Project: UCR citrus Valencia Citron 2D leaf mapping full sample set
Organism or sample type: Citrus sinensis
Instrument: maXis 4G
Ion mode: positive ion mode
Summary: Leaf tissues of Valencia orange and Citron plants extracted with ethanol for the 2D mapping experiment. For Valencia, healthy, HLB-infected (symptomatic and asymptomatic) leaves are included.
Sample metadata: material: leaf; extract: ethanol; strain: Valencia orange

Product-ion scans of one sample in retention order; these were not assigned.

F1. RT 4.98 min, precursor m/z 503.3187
idx	MZ	int
1	117.0905	0.02
2	164.1033	0.01
3	233.1673	0.01
4	259.1876	0.01
5	328.3913	0.01
6	334.9363	0.01
7	423.9132	0.01
8	445.2768	0.01
9	468.1820	0.01
10	470.4691	0.01
11	494.0273	0.01
12	500.3640	0.01
13	501.3059	0.03
14	503.3181	1.00

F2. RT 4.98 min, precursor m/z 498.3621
idx	MZ	int
1	102.0965	0.27
2	117.0876	0.73
3	118.0874	0.24
4	175.1319	0.81
5	231.1546	0.18
6	233.1783	0.68
7	241.0926	0.32
8	248.0472	0.18
9	265.9649	0.17
10	291.2121	0.32
11	352.8731	0.29
12	445.2671	0.22
13	483.3792	0.27
14	498.3560	1.00

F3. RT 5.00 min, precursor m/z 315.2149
idx	MZ	int
1	143.0938	0.19
2	149.0581	0.26
3	150.0726	0.13
4	156.1108	0.12
5	202.1047	0.35
6	217.1070	0.17
7	227.1407	0.12
8	233.0303	0.12
9	250.1635	0.11
10	263.9115	0.11
11	292.0319	0.14
12	311.1877	0.13
13	313.2023	0.49
14	315.2165	1.00

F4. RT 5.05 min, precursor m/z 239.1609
idx	MZ	int
1	123.0763	0.11
2	131.0517	0.09
3	166.0924	0.11
4	167.0316	0.12
5	177.1555	0.14
6	180.0967	0.11
7	183.0988	1.00
8	200.0579	0.11
9	207.0289	0.11
10	209.0122	0.11
11	215.0409	0.10
12	225.0455	0.20
13	226.0394	0.11
14	239.1626	0.50

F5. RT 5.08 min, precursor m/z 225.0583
idx	MZ	int
1	105.0655	0.50
2	171.1181	0.55
3	178.0580	0.58
4	180.9640	0.63
5	191.9992	1.00
6	197.0150	0.55
7	201.0950	0.79
8	203.1283	0.63
9	221.8206	0.53
10	223.0615	0.55

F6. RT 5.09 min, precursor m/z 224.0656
idx	MZ	int
1	91.0539	0.37
2	116.9692	0.21
3	149.0229	1.00
4	158.9910	0.25
5	178.0625	0.28
6	182.9646	0.35
7	191.0080	0.37
8	195.0781	0.32
9	196.9675	0.22
10	200.9870	0.19
11	209.0093	0.47
12	209.0299	0.39
13	210.0158	0.18
14	224.0629	0.33

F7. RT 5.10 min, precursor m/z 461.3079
idx	MZ	int
1	284.9105	0.04
2	288.9806	0.07
3	359.2353	0.04
4	369.0151	0.07
5	369.0605	0.03
6	370.8589	0.06
7	374.1682	0.06
8	419.0604	0.05
9	431.0868	0.03
10	443.1127	0.03
11	448.0283	0.04
12	454.0554	0.06
13	459.2914	0.08
14	461.3081	1.00

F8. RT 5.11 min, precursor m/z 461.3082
idx	MZ	int
1	81.0695	0.02
2	265.0594	0.02
3	281.0880	0.02
4	303.0243	0.02
5	314.9866	0.02
6	325.9365	0.02
7	365.1466	0.02
8	392.0869	0.02
9	394.8104	0.02
10	407.2427	0.02
11	442.3322	0.02
12	459.2908	0.17
13	459.3438	0.03
14	461.3080	1.00

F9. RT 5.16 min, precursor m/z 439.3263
idx	MZ	int
1	117.0911	1.00
2	175.1326	0.23
3	233.1480	0.16
4	233.1714	0.17
5	343.6943	0.14
6	368.0381	0.15
7	403.1389	0.14
8	406.0836	0.15
9	409.0353	0.16
10	410.2680	0.19
11	419.0028	0.16
12	420.3047	0.15
13	422.8636	0.16
14	439.3259	0.28

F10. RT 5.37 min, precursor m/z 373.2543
idx	MZ	int
1	132.9953	0.09
2	142.9349	0.09
3	250.9753	0.10
4	259.1369	0.05
5	261.1280	0.08
6	285.1065	0.08
7	296.0600	0.14
8	324.0354	0.08
9	327.0582	0.09
10	339.0580	0.12
11	345.0599	0.23
12	371.1631	0.09
13	373.2585	1.00

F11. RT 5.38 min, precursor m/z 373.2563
idx	MZ	int
1	105.0308	0.06
2	131.0701	0.07
3	177.0519	0.08
4	180.9824	0.05
5	183.0394	0.05
6	246.1475	0.05
7	248.0981	0.05
8	262.0739	0.07
9	297.0251	0.05
10	316.9298	0.05
11	327.0476	0.06
12	346.0817	0.06
13	371.2379	0.16
14	373.2540	1.00

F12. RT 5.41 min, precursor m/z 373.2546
idx	MZ	int
1	105.0302	0.07
2	123.0766	0.06
3	151.0678	0.09
4	177.0045	0.07
5	211.1495	0.07
6	262.9294	0.10
7	281.0481	0.07
8	283.0312	0.08
9	289.0336	0.07
10	303.0064	0.08
11	305.8483	0.10
12	336.0022	0.08
13	371.2389	0.12
14	373.2558	1.00

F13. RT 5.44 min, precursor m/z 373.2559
idx	MZ	int
1	116.0749	0.05
2	175.0631	0.05
3	210.9970	0.04
4	242.9830	0.04
5	245.1492	0.05
6	249.0411	0.04
7	305.0097	0.03
8	310.9669	0.04
9	318.0897	0.04
10	333.9121	0.03
11	341.1663	0.03
12	342.0811	0.04
13	371.2406	0.70
14	373.2559	1.00

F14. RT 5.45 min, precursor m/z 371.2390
idx	MZ	int
1	89.0600	0.05
2	145.0495	0.07
3	208.8614	0.04
4	233.1701	0.05
5	242.0087	0.04
6	288.9467	0.06
7	289.2043	0.05
8	309.9586	0.04
9	312.1106	0.05
10	324.1050	0.05
11	350.2244	0.07
12	355.0668	0.05
13	369.2303	0.08
14	371.2365	1.00

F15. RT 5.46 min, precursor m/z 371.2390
idx	MZ	int
1	109.0695	0.04
2	143.0994	0.04
3	158.9968	0.04
4	204.7974	0.04
5	284.1258	0.04
6	301.3597	0.05
7	312.2079	0.04
8	341.2345	0.04
9	344.3834	0.04
10	351.2733	0.05
11	352.8262	0.04
12	367.3381	0.04
13	369.2210	0.09
14	371.2409	1.00

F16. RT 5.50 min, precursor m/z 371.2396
idx	MZ	int
1	196.9060	0.06
2	211.0761	0.07
3	236.0542	0.07
4	245.0827	0.08
5	269.1813	0.05
6	276.9050	0.03
7	295.1422	0.07
8	303.8941	0.07
9	337.0941	0.08
10	349.1512	0.09
11	369.2285	0.14
12	371.2419	1.00

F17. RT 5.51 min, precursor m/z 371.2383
idx	MZ	int
1	97.0393	0.06
2	127.0807	0.05
3	159.0715	0.05
4	164.0424	0.06
5	198.0798	0.05
6	302.0741	0.05
7	347.1693	0.03
8	351.2017	0.04
9	369.1819	0.03
10	371.2403	1.00

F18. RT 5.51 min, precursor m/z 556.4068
idx	MZ	int
1	175.1337	1.00
2	189.0722	0.62
3	196.9782	0.43
4	198.9308	0.46
5	231.1528	0.70
6	291.2110	0.46
7	316.0253	0.57
8	324.0862	0.43
9	349.2427	0.46
10	355.1459	0.78
11	387.2227	0.51
12	440.4916	0.70
13	494.0345	0.49
14	533.5071	0.57

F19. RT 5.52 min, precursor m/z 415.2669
idx	MZ	int
1	157.1072	0.07
2	165.0201	0.05
3	167.1405	0.06
4	183.1105	0.06
5	225.0231	0.07
6	225.0479	0.07
7	239.0274	0.10
8	272.1638	0.08
9	278.1165	0.10
10	289.1774	0.10
11	302.2003	0.06
12	357.4182	0.06
13	413.2511	0.15
14	415.2637	1.00

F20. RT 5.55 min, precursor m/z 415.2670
idx	MZ	int
1	148.1264	0.60
2	167.0428	0.40
3	235.0965	0.30
4	267.0048	0.58
5	270.0435	0.60
6	282.0655	0.85
7	312.2439	0.38
8	315.9005	1.00
9	323.9717	0.38
10	354.9085	0.63
11	413.2066	0.35
12	413.3088	0.28

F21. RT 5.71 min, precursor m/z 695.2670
idx	MZ	int
1	142.9511	0.11
2	184.1278	0.10
3	238.1103	0.11
4	323.1121	0.20
5	323.1450	1.00
6	324.1522	0.09
7	368.0684	0.10
8	380.0914	0.10
9	385.0264	0.09
10	392.1838	0.09
11	395.1117	0.54
12	416.8015	0.10
13	455.1288	0.09
14	552.0865	0.09

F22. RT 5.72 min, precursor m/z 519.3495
idx	MZ	int
1	168.9229	0.04
2	232.8873	0.03
3	256.9898	0.03
4	315.0454	0.03
5	333.1842	0.03
6	375.9486	0.04
7	386.9611	0.04
8	429.2917	0.05
9	442.9739	0.03
10	474.0005	0.05
11	507.4852	0.04
12	516.9895	0.03
13	517.3311	0.15
14	519.3486	1.00

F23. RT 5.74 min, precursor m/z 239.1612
idx	MZ	int
1	111.0400	0.09
2	134.1070	0.08
3	135.0768	0.15
4	151.1057	0.07
5	152.9682	0.07
6	153.0478	0.09
7	178.9721	0.09
8	186.1924	0.09
9	209.0811	0.11
10	213.0779	0.08
11	221.1527	0.07
12	227.2182	0.12
13	235.0279	0.07
14	239.1586	1.00

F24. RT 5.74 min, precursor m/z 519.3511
idx	MZ	int
1	158.1015	0.03
2	177.1340	0.03
3	202.1076	0.04
4	280.7911	0.04
5	292.1895	0.05
6	295.1207	0.03
7	308.9828	0.04
8	319.1391	0.04
9	392.0204	0.04
10	407.0678	0.03
11	498.4861	0.07
12	517.1585	0.03
13	517.3400	0.14
14	519.3490	1.00

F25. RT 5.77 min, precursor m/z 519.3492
idx	MZ	int
1	134.9861	0.04
2	165.0525	0.04
3	195.0413	0.05
4	247.9706	0.03
5	341.9794	0.03
6	402.4102	0.04
7	427.4145	0.03
8	473.2117	0.03
9	480.4987	0.04
10	498.4866	0.03
11	510.0014	0.04
12	517.2483	0.04
13	517.3322	0.16
14	519.3510	1.00

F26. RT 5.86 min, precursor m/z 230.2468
idx	MZ	int
1	187.9613	0.05
2	192.0564	0.08
3	212.2338	0.12
4	230.2495	1.00

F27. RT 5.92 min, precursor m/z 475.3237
idx	MZ	int
1	166.0797	0.05
2	190.0386	0.06
3	199.0970	0.06
4	227.0340	0.06
5	249.1065	0.05
6	316.8546	0.07
7	393.0780	0.09
8	417.2185	0.05
9	433.2431	0.07
10	457.0979	0.06
11	459.6994	0.06
12	468.9715	0.05
13	473.2385	0.06
14	475.3275	1.00

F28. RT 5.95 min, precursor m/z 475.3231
idx	MZ	int
1	180.0424	0.08
2	243.9057	0.17
3	321.8493	0.10
4	336.1706	0.11
5	352.9202	0.12
6	353.0892	0.11
7	353.2370	0.09
8	365.2751	0.12
9	387.0113	0.12
10	408.8923	0.10
11	439.1751	0.10
12	459.2595	0.09
13	473.3059	0.09
14	475.3246	1.00

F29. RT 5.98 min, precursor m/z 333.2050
idx	MZ	int
1	105.0337	0.07
2	123.1146	0.10
3	139.0560	0.08
4	150.0495	0.05
5	159.0628	0.05
6	196.0278	0.15
7	201.1236	0.05
8	220.1242	0.06
9	260.0684	0.08
10	310.0804	0.07
11	331.2143	0.04
12	333.2030	1.00

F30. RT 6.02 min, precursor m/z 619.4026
idx	MZ	int
1	218.0164	0.07
2	308.8907	0.06
3	324.0341	0.09
4	346.0448	0.07
5	420.0144	0.06
6	455.2321	0.08
7	477.0413	0.09
8	483.0213	0.09
9	484.3144	0.08
10	504.0856	0.07
11	516.4714	0.09
12	616.4662	0.09
13	617.3902	0.46
14	619.4033	1.00

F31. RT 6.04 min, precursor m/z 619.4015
idx	MZ	int
1	123.1167	0.03
2	267.1561	0.03
3	283.0989	0.03
4	461.0509	0.03
5	461.1964	0.03
6	556.3170	0.03
7	558.0399	0.03
8	587.3685	0.03
9	598.5209	0.04
10	605.0502	0.03
11	605.4050	0.04
12	616.4440	0.03
13	617.3823	0.09
14	619.4003	1.00

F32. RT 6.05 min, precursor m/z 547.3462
idx	MZ	int
1	133.9707	0.07
2	143.0913	0.04
3	355.9154	0.03
4	369.1346	0.06
5	375.0505	0.05
6	405.0240	0.04
7	425.4504	0.04
8	428.9874	0.04
9	436.4366	0.06
10	447.3004	0.07
11	488.3370	0.07
12	529.0820	0.04
13	545.3109	0.05
14	547.3493	1.00

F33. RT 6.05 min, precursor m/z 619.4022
idx	MZ	int
1	117.0831	0.02
2	233.1754	0.01
3	245.9234	0.01
4	247.9221	0.01
5	274.9937	0.02
6	328.1783	0.02
7	329.1942	0.02
8	387.1227	0.01
9	398.0514	0.02
10	425.3102	0.02
11	435.0676	0.02
12	616.4225	0.02
13	617.3762	0.08
14	619.4016	1.00

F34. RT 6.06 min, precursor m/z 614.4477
idx	MZ	int
1	97.0630	0.44
2	101.0966	0.42
3	233.1761	0.98
4	271.1502	0.73
5	313.1390	0.56
6	351.8285	0.40
7	391.1766	0.51
8	441.1212	0.69
9	500.7059	0.64
10	532.9530	0.40
11	540.4978	0.42
12	558.5055	0.44
13	583.0566	0.44
14	614.4484	1.00

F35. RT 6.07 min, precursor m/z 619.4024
idx	MZ	int
1	186.0051	0.02
2	252.9287	0.01
3	295.1884	0.01
4	323.1466	0.02
5	369.2400	0.01
6	403.0999	0.02
7	413.9716	0.01
8	414.9171	0.02
9	451.4014	0.01
10	501.0676	0.02
11	600.4348	0.02
12	616.4680	0.01
13	617.3857	0.04
14	619.4021	1.00

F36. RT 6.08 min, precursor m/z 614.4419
idx	MZ	int
1	107.0838	0.44
2	115.0813	0.53
3	117.0870	0.98
4	164.9621	0.45
5	175.1131	0.52
6	287.9471	0.56
7	385.0888	0.45
8	453.9799	0.41
9	463.7629	0.41
10	468.9788	0.52
11	469.1451	0.56
12	490.9070	0.45
13	514.5557	0.45
14	614.4470	1.00

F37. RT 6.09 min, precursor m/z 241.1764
idx	MZ	int
1	81.0297	1.00
2	82.0350	0.06
3	109.0598	0.11
4	110.0702	0.05
5	139.0719	0.33
6	142.0579	0.20
7	143.0630	0.08
8	153.0881	0.17
9	168.1149	0.05
10	183.1325	0.16
11	186.0361	0.05
12	188.0658	0.06
13	202.1593	0.05
14	235.0333	0.07

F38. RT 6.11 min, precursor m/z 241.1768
idx	MZ	int
1	81.0298	1.00
2	99.0388	0.05
3	107.0811	0.03
4	139.0713	0.30
5	141.1851	0.04
6	141.9482	0.04
7	142.0574	0.08
8	142.0823	0.04
9	153.0889	0.22
10	154.0886	0.03
11	183.0899	0.05
12	183.1342	0.06
13	197.0135	0.05
14	226.0359	0.04

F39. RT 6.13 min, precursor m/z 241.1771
idx	MZ	int
1	81.0302	1.00
2	82.0306	0.05
3	115.0571	0.05
4	139.0489	0.05
5	139.0689	0.17
6	142.0545	0.07
7	147.0168	0.04
8	153.0846	0.31
9	160.0690	0.03
10	163.0706	0.05
11	167.1041	0.04
12	181.1197	0.04
13	218.1218	0.04
14	241.1810	0.06

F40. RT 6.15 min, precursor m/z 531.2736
idx	MZ	int
1	91.0518	0.16
2	95.0782	0.07
3	114.0622	0.06
4	118.0854	0.07
5	119.0844	1.00
6	133.0657	0.24
7	146.1063	0.07
8	243.0919	0.06
9	243.1228	0.06
10	263.1332	0.10
11	308.1090	0.07
12	389.1861	0.07
13	461.1354	0.06
14	489.1363	0.07

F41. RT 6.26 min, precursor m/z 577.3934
idx	MZ	int
1	137.0150	0.06
2	222.0787	0.07
3	237.1059	0.05
4	255.0100	0.06
5	283.1595	0.06
6	292.1969	0.06
7	336.1974	0.07
8	359.6613	0.06
9	438.1942	0.07
10	490.0706	0.07
11	502.9953	0.06
12	546.6705	0.05
13	575.3730	0.13
14	577.3918	1.00

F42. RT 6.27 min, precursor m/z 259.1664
idx	MZ	int
1	99.0763	0.07
2	112.9920	0.07
3	149.0081	0.10
4	156.0390	0.08
5	161.1288	0.08
6	178.0463	0.07
7	220.0199	0.07
8	235.0095	0.08
9	241.1979	0.08
10	243.0846	0.08
11	243.9173	0.07
12	250.0853	0.09
13	253.0116	0.09
14	259.1653	1.00

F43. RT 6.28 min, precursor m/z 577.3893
idx	MZ	int
1	306.0885	0.04
2	343.1392	0.05
3	379.0664	0.04
4	389.8103	0.05
5	415.1709	0.04
6	423.1793	0.06
7	466.2053	0.06
8	491.8494	0.03
9	498.2187	0.05
10	519.2457	0.04
11	531.1375	0.04
12	555.2930	0.05
13	575.3755	0.16
14	577.3894	1.00

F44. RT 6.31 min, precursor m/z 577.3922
idx	MZ	int
1	87.0452	0.04
2	155.0973	0.06
3	235.1610	0.05
4	370.0394	0.05
5	387.2272	0.05
6	440.1772	0.05
7	445.5338	0.04
8	472.3787	0.07
9	489.1644	0.06
10	501.2047	0.05
11	574.5388	0.05
12	574.6149	0.06
13	575.3716	0.13
14	577.3879	1.00

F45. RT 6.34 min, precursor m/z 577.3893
idx	MZ	int
1	121.0973	0.14
2	267.0947	0.06
3	267.1792	0.06
4	318.1693	0.09
5	339.1821	0.06
6	389.6868	0.05
7	417.2224	0.07
8	445.0227	0.09
9	505.1075	0.05
10	540.7516	0.07
11	564.5498	0.05
12	574.2914	0.06
13	575.3815	0.16
14	577.3934	1.00

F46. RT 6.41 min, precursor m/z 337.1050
idx	MZ	int
1	101.0928	0.08
2	133.0809	0.06
3	148.9670	0.06
4	154.9283	0.06
5	262.2238	0.06
6	277.1411	0.10
7	282.1142	0.07
8	296.1062	0.07
9	299.1672	0.06
10	304.0955	0.07
11	313.0089	0.06
12	317.2244	0.06
13	335.2181	0.11
14	337.1041	1.00

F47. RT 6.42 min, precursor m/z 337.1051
idx	MZ	int
1	83.0892	0.08
2	132.9052	0.06
3	147.1217	0.07
4	149.1330	0.06
5	169.9620	0.09
6	172.1221	0.07
7	173.1145	0.07
8	177.1138	0.08
9	183.0159	0.07
10	271.0405	0.06
11	271.0735	0.10
12	304.1332	0.07
13	321.2454	0.08
14	337.1049	1.00

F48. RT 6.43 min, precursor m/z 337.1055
idx	MZ	int
1	105.0359	0.11
2	105.0663	0.10
3	170.0983	0.10
4	190.9554	0.09
5	235.9762	0.09
6	237.1405	0.09
7	246.1512	0.09
8	277.0964	0.11
9	277.8997	0.10
10	291.0788	0.09
11	303.2019	0.13
12	324.0587	0.12
13	335.2529	0.09
14	337.1072	1.00

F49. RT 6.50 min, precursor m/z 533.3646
idx	MZ	int
1	205.0570	0.10
2	223.0648	0.12
3	249.9485	0.12
4	274.9399	0.10
5	313.1429	0.07
6	383.8227	0.09
7	386.9659	0.10
8	408.0094	0.08
9	409.0454	0.08
10	486.1799	0.10
11	507.5022	0.12
12	513.3843	0.07
13	531.3396	0.08
14	533.3617	1.00

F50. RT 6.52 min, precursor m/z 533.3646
idx	MZ	int
1	208.9393	0.12
2	273.1707	0.09
3	281.1111	0.09
4	320.9273	0.11
5	325.0859	0.11
6	330.9279	0.07
7	333.0762	0.12
8	364.0515	0.11
9	365.1361	0.07
10	401.1378	0.07
11	481.2385	0.16
12	531.2855	0.08
13	531.3304	0.07
14	533.3694	1.00

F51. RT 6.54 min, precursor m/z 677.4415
idx	MZ	int
1	117.0872	0.06
2	118.0933	0.07
3	145.1235	0.04
4	234.1720	0.07
5	294.1398	0.04
6	363.3722	0.04
7	439.9537	0.04
8	445.2844	0.06
9	505.3453	0.05
10	508.9809	0.04
11	587.0488	0.05
12	623.1823	0.07
13	675.4328	0.26
14	677.4422	1.00

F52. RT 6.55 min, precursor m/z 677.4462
idx	MZ	int
1	169.0643	0.02
2	211.0325	0.03
3	248.9180	0.03
4	334.2065	0.02
5	387.2218	0.02
6	433.1926	0.03
7	445.0259	0.03
8	480.1843	0.03
9	522.2044	0.05
10	530.2145	0.03
11	556.1757	0.04
12	557.1119	0.02
13	675.4201	0.06
14	677.4423	1.00

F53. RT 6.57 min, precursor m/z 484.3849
idx	MZ	int
1	101.0567	0.15
2	117.0925	0.34
3	159.1357	0.19
4	160.1323	0.13
5	175.1280	0.55
6	203.0319	0.15
7	233.1802	0.30
8	234.1792	0.11
9	291.2153	0.15
10	375.1297	0.13
11	409.1481	0.15
12	414.1653	0.15
13	467.3596	0.40
14	484.3913	1.00

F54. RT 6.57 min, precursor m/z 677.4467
idx	MZ	int
1	167.0071	0.03
2	205.0481	0.02
3	220.0427	0.03
4	330.1597	0.03
5	358.9852	0.02
6	371.9203	0.02
7	390.2415	0.03
8	540.9266	0.03
9	546.5972	0.03
10	547.0334	0.02
11	620.2441	0.02
12	657.3948	0.02
13	675.4266	0.07
14	677.4442	1.00

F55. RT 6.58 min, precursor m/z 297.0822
idx	MZ	int
1	91.0586	0.06
2	209.0101	0.09
3	223.0224	0.06
4	225.0439	0.39
5	239.9720	0.06
6	250.9868	0.06
7	265.0235	0.26
8	266.9965	0.28
9	268.0060	0.10
10	281.0515	0.30
11	282.0502	0.08
12	283.0292	1.00
13	284.0381	0.12
14	285.0273	0.14

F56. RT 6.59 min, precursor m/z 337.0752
idx	MZ	int
1	213.1638	0.05
2	223.0594	0.03
3	244.0021	0.03
4	266.9825	0.03
5	281.0508	0.02
6	281.9962	0.05
7	299.0129	0.03
8	299.0578	0.06
9	300.0651	0.03
10	320.2216	0.03
11	323.9570	0.03
12	335.1891	0.03
13	335.2245	0.03
14	337.0775	1.00

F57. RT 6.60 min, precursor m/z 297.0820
idx	MZ	int
1	209.0128	0.13
2	223.0264	0.09
3	225.0424	0.46
4	227.0237	0.14
5	248.9883	0.12
6	249.9843	0.09
7	265.0197	0.23
8	267.0002	0.43
9	267.9975	0.09
10	281.0511	0.53
11	282.0507	0.15
12	283.0297	1.00
13	284.0323	0.21
14	285.0271	0.09

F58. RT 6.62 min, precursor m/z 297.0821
idx	MZ	int
1	186.0267	0.12
2	190.9974	0.07
3	209.0093	0.07
4	225.0406	0.28
5	248.9875	0.12
6	265.0185	0.21
7	266.9995	0.61
8	267.9948	0.09
9	281.0510	1.00
10	282.0501	0.24
11	283.0289	0.98
12	284.0286	0.15
13	285.0263	0.08
14	297.0858	0.12

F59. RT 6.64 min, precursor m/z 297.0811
idx	MZ	int
1	186.0294	0.12
2	187.0795	0.08
3	207.0307	0.09
4	223.0126	0.11
5	225.0454	0.29
6	228.9998	0.08
7	233.0158	0.08
8	265.0183	0.32
9	266.9966	0.52
10	268.0015	0.16
11	281.0516	1.00
12	282.0535	0.20
13	283.0262	0.48
14	284.0322	0.22

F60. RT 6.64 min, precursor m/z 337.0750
idx	MZ	int
1	133.0640	0.11
2	145.0116	0.09
3	213.0057	0.07
4	224.9917	0.06
5	225.1223	0.05
6	230.8703	0.06
7	251.9911	0.06
8	291.2054	0.08
9	299.0103	0.05
10	301.0652	0.06
11	302.0612	0.06
12	319.2294	0.04
13	320.6846	0.08
14	337.0736	1.00

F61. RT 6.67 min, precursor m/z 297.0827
idx	MZ	int
1	220.0268	0.29
2	223.0630	0.94
3	225.0462	0.73
4	229.0414	0.28
5	248.9185	0.26
6	248.9851	0.40
7	266.9969	0.43
8	268.0022	0.32
9	281.0514	1.00
10	282.0491	0.30
11	283.0417	0.34
12	284.0312	0.52
13	285.0309	0.28
14	295.1091	0.27

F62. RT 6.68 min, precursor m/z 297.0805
idx	MZ	int
1	117.9884	0.50
2	145.0519	0.53
3	156.0273	0.44
4	161.1304	0.58
5	190.0155	0.50
6	191.0001	0.52
7	209.0060	0.47
8	230.1334	0.50
9	241.1066	0.44
10	250.1045	0.48
11	272.9279	0.45
12	281.0490	1.00
13	283.0344	0.94
14	295.2227	0.52

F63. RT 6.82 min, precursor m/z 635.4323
idx	MZ	int
1	133.1064	0.03
2	183.1009	0.03
3	401.0995	0.04
4	461.0980	0.03
5	510.1118	0.03
6	533.2772	0.03
7	545.2197	0.03
8	609.2176	0.04
9	627.3368	0.04
10	632.4813	0.03
11	633.4205	0.11
12	633.4935	0.03
13	633.7828	0.03
14	635.4329	1.00

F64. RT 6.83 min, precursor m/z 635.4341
idx	MZ	int
1	264.9220	0.09
2	274.1848	0.10
3	311.1378	0.04
4	355.1786	0.17
5	375.2679	0.08
6	462.0384	0.08
7	475.2715	0.06
8	510.7000	0.04
9	564.0956	0.09
10	577.3870	0.05
11	614.4466	0.08
12	632.3525	0.05
13	633.4194	0.17
14	635.4378	1.00

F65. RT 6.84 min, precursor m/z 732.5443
idx	MZ	int
1	117.0739	0.40
2	292.2184	0.31
3	305.2436	0.31
4	317.1998	0.47
5	367.1840	0.32
6	373.1870	0.35
7	393.0288	0.40
8	407.3142	0.49
9	436.3127	0.41
10	437.1842	0.34
11	677.4346	0.29
12	689.7086	0.32
13	717.5322	0.32
14	732.5502	1.00

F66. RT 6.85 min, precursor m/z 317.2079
idx	MZ	int
1	131.0870	0.11
2	166.9292	0.11
3	179.0291	0.14
4	215.1295	0.10
5	225.0389	0.17
6	226.0525	0.26
7	250.0874	0.11
8	253.1562	0.11
9	269.1380	0.10
10	275.1527	0.11
11	297.1670	0.09
12	299.1955	0.23
13	315.2037	0.10
14	317.2076	1.00

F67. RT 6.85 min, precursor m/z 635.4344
idx	MZ	int
1	222.9351	0.09
2	240.0633	0.06
3	334.6884	0.11
4	337.0813	0.07
5	339.1881	0.07
6	353.2253	0.05
7	355.2723	0.07
8	360.2047	0.07
9	548.0447	0.05
10	602.1301	0.07
11	633.1498	0.05
12	633.4078	0.17
13	633.4839	0.05
14	635.4319	1.00

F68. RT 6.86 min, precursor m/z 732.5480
idx	MZ	int
1	117.0920	0.63
2	240.0357	0.63
3	273.1052	0.60
4	277.2196	0.58
5	317.0955	0.63
6	352.1907	0.60
7	359.1827	0.60
8	437.1456	1.00
9	440.2444	0.58
10	505.3376	0.60
11	609.3741	0.55
12	612.1551	0.68
13	672.2895	0.70
14	709.0757	0.60

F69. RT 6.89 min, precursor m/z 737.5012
idx	MZ	int
1	156.9913	0.09
2	188.9566	0.08
3	259.2082	0.09
4	277.1364	0.14
5	332.1594	0.06
6	440.9440	0.06
7	475.1907	0.07
8	478.2004	0.08
9	521.2755	0.08
10	531.1588	0.11
11	620.4080	0.08
12	733.4858	0.07
13	734.5242	0.09
14	737.5077	1.00

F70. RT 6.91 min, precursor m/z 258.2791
idx	MZ	int
1	99.0442	0.06
2	137.1355	0.05
3	156.0372	0.07
4	193.1194	0.06
5	200.0089	0.05
6	213.1073	0.06
7	214.0274	0.08
8	217.1949	0.06
9	240.0915	0.05
10	240.2547	0.05
11	241.1868	0.05
12	242.9227	0.05
13	254.0807	0.08
14	258.2815	1.00

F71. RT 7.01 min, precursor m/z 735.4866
idx	MZ	int
1	138.0644	0.07
2	145.0498	0.08
3	210.1158	0.06
4	358.1531	0.06
5	426.0533	0.07
6	497.1130	0.05
7	566.7698	0.05
8	576.8320	0.10
9	645.2997	0.06
10	676.4015	0.06
11	718.3039	0.07
12	732.5707	0.06
13	733.4680	0.28
14	735.4850	1.00

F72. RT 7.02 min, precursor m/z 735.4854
idx	MZ	int
1	184.0376	0.04
2	233.1811	0.03
3	275.0404	0.03
4	299.0554	0.03
5	367.1883	0.03
6	370.8719	0.03
7	445.2987	0.03
8	539.2891	0.04
9	576.1321	0.04
10	607.2736	0.04
11	620.8646	0.03
12	662.4096	0.03
13	733.4929	0.08
14	735.4860	1.00

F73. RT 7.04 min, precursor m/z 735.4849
idx	MZ	int
1	242.9102	0.04
2	255.1649	0.05
3	289.2013	0.04
4	335.2579	0.04
5	375.9762	0.04
6	659.6435	0.04
7	665.1326	0.04
8	687.9973	0.03
9	709.2535	0.03
10	731.5342	0.03
11	732.4481	0.03
12	733.4111	0.05
13	733.4793	0.08
14	735.4868	1.00

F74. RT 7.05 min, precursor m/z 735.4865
idx	MZ	int
1	117.0901	0.06
2	129.9996	0.02
3	175.1350	0.02
4	281.9546	0.03
5	407.6839	0.02
6	460.1283	0.02
7	467.7943	0.03
8	549.8986	0.03
9	607.6542	0.03
10	610.1708	0.02
11	732.5322	0.02
12	733.4639	0.03
13	733.5448	0.02
14	735.4872	1.00

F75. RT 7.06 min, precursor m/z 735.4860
idx	MZ	int
1	125.0602	0.03
2	176.1374	0.07
3	183.1769	0.04
4	266.1282	0.04
5	359.1182	0.04
6	364.8261	0.03
7	475.3218	0.04
8	485.4638	0.04
9	519.4890	0.03
10	619.3966	0.03
11	722.0619	0.04
12	733.4669	0.10
13	733.5460	0.04
14	735.4860	1.00

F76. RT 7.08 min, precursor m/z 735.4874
idx	MZ	int
1	175.1335	0.04
2	193.1216	0.03
3	230.1406	0.05
4	234.9976	0.03
5	236.0064	0.04
6	415.3050	0.03
7	435.2785	0.04
8	504.9225	0.03
9	537.3433	0.03
10	567.1309	0.03
11	633.3076	0.04
12	733.4028	0.04
13	733.4764	0.07
14	735.4849	1.00

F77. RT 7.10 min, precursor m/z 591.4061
idx	MZ	int
1	95.0848	0.13
2	105.0320	0.08
3	218.9849	0.09
4	337.0994	0.13
5	357.1459	0.09
6	405.1635	0.13
7	448.2448	0.12
8	470.7776	0.08
9	483.9374	0.12
10	522.2244	0.08
11	547.9548	0.08
12	553.3073	0.09
13	554.1051	0.09
14	591.4093	1.00

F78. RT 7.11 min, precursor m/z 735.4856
idx	MZ	int
1	158.0692	0.04
2	176.1332	0.05
3	183.0309	0.04
4	207.1402	0.03
5	275.1967	0.05
6	277.0446	0.04
7	492.5729	0.05
8	517.2813	0.04
9	523.1864	0.04
10	526.3558	0.04
11	542.0457	0.05
12	554.1925	0.04
13	732.5539	0.03
14	735.4880	1.00

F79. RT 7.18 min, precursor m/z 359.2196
idx	MZ	int
1	144.0544	0.52
2	203.0561	0.93
3	221.1809	0.63
4	235.1638	1.00
5	268.8635	0.78
6	275.0249	0.59
7	319.0707	0.41
8	320.2298	0.70
9	333.9463	0.67
10	357.2035	0.70
11	357.2570	0.48

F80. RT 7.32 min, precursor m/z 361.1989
idx	MZ	int
1	81.0278	0.08
2	99.0079	0.05
3	117.0678	0.05
4	219.1048	0.05
5	227.1660	0.05
6	280.0201	0.05
7	292.0467	0.07
8	292.9640	0.08
9	302.1894	0.06
10	311.2169	0.05
11	332.2136	0.07
12	333.0619	0.07
13	337.6513	0.05
14	361.1964	1.00

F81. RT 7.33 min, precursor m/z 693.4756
idx	MZ	int
1	164.8934	0.05
2	278.1783	0.04
3	323.2346	0.05
4	357.0165	0.04
5	390.8871	0.04
6	525.2507	0.03
7	580.4313	0.05
8	633.6420	0.04
9	655.4852	0.05
10	661.4958	0.05
11	688.5347	0.06
12	691.4542	0.12
13	691.4998	0.04
14	693.4752	1.00

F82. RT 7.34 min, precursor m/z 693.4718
idx	MZ	int
1	117.0913	0.04
2	118.0922	0.04
3	182.1471	0.05
4	379.8641	0.04
5	451.5466	0.04
6	483.0108	0.06
7	500.1641	0.04
8	506.8220	0.04
9	628.3556	0.04
10	689.5018	0.06
11	690.5560	0.04
12	691.4658	0.12
13	691.8796	0.04
14	693.4747	1.00

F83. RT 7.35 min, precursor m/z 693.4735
idx	MZ	int
1	118.0991	0.09
2	205.1202	0.04
3	255.1523	0.05
4	393.0540	0.04
5	463.7352	0.04
6	504.0608	0.06
7	531.3530	0.07
8	535.3890	0.05
9	546.1696	0.05
10	677.8563	0.05
11	688.0795	0.04
12	690.5148	0.06
13	691.4613	0.08
14	693.4786	1.00

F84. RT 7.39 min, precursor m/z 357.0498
idx	MZ	int
1	95.0854	0.98
2	111.0434	0.56
3	163.0752	0.58
4	200.8618	0.62
5	255.0783	0.51
6	263.2374	1.00
7	278.1462	0.49
8	299.1320	0.51
9	321.0675	0.53
10	324.9847	0.51
11	329.1497	0.49
12	338.0476	0.75
13	342.1425	0.51
14	355.2189	0.51

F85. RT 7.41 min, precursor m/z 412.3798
idx	MZ	int
1	85.0604	0.04
2	197.0280	0.04
3	216.0111	0.03
4	239.2958	0.03
5	255.2277	0.08
6	273.2617	0.04
7	312.2909	0.28
8	313.2944	0.08
9	334.9644	0.03
10	335.1243	0.04
11	371.1582	0.06
12	394.1878	0.05
13	405.2234	0.05
14	412.3825	1.00

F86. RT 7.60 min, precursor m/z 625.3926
idx	MZ	int
1	87.0810	0.04
2	145.1219	0.04
3	153.0904	0.04
4	171.0629	0.08
5	175.1418	0.04
6	203.1732	0.04
7	216.0914	0.09
8	318.9421	0.04
9	475.2317	0.03
10	520.5227	0.04
11	539.0347	0.04
12	592.8731	0.05
13	622.0384	0.04
14	625.3922	1.00

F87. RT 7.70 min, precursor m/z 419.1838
idx	MZ	int
1	117.0887	0.05
2	175.1315	0.09
3	233.1799	0.06
4	252.0297	0.06
5	341.8295	0.05
6	352.9912	0.05
7	360.2051	0.04
8	383.2450	0.05
9	391.2077	0.05
10	407.2870	0.05
11	416.3060	0.05
12	417.2657	0.06
13	417.3177	0.05
14	419.1833	1.00

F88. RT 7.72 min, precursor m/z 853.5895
idx	MZ	int
1	267.9946	0.04
2	340.1792	0.04
3	342.9326	0.03
4	361.1723	0.03
5	438.1816	0.05
6	480.1215	0.04
7	588.2205	0.03
8	641.6800	0.03
9	675.9796	0.04
10	679.4596	0.04
11	808.0103	0.06
12	850.0463	0.07
13	850.6382	0.03
14	853.5819	1.00

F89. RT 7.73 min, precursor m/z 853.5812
idx	MZ	int
1	118.0942	0.04
2	255.0458	0.04
3	299.9111	0.04
4	315.9283	0.04
5	356.1694	0.04
6	425.3018	0.04
7	435.1616	0.04
8	449.3456	0.04
9	463.3160	0.05
10	468.7209	0.05
11	487.1775	0.04
12	807.9881	0.09
13	850.6208	0.06
14	853.5867	1.00

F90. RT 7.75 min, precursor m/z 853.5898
idx	MZ	int
1	187.0092	0.05
2	336.1039	0.04
3	341.8874	0.05
4	352.2275	0.05
5	384.2270	0.05
6	575.2409	0.05
7	721.0826	0.05
8	738.6212	0.05
9	808.0090	0.09
10	808.0197	0.11
11	809.0159	0.07
12	849.6017	0.05
13	850.6646	0.05
14	853.5876	1.00

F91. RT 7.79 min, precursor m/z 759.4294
idx	MZ	int
1	246.1490	0.09
2	287.0348	0.11
3	378.7715	0.13
4	447.3005	0.13
5	465.2160	0.33
6	494.7954	0.11
7	535.2916	0.15
8	539.2896	0.11
9	540.3745	0.11
10	597.3859	0.10
11	672.1435	0.13
12	691.4565	0.10
13	740.8468	0.10
14	759.4349	1.00
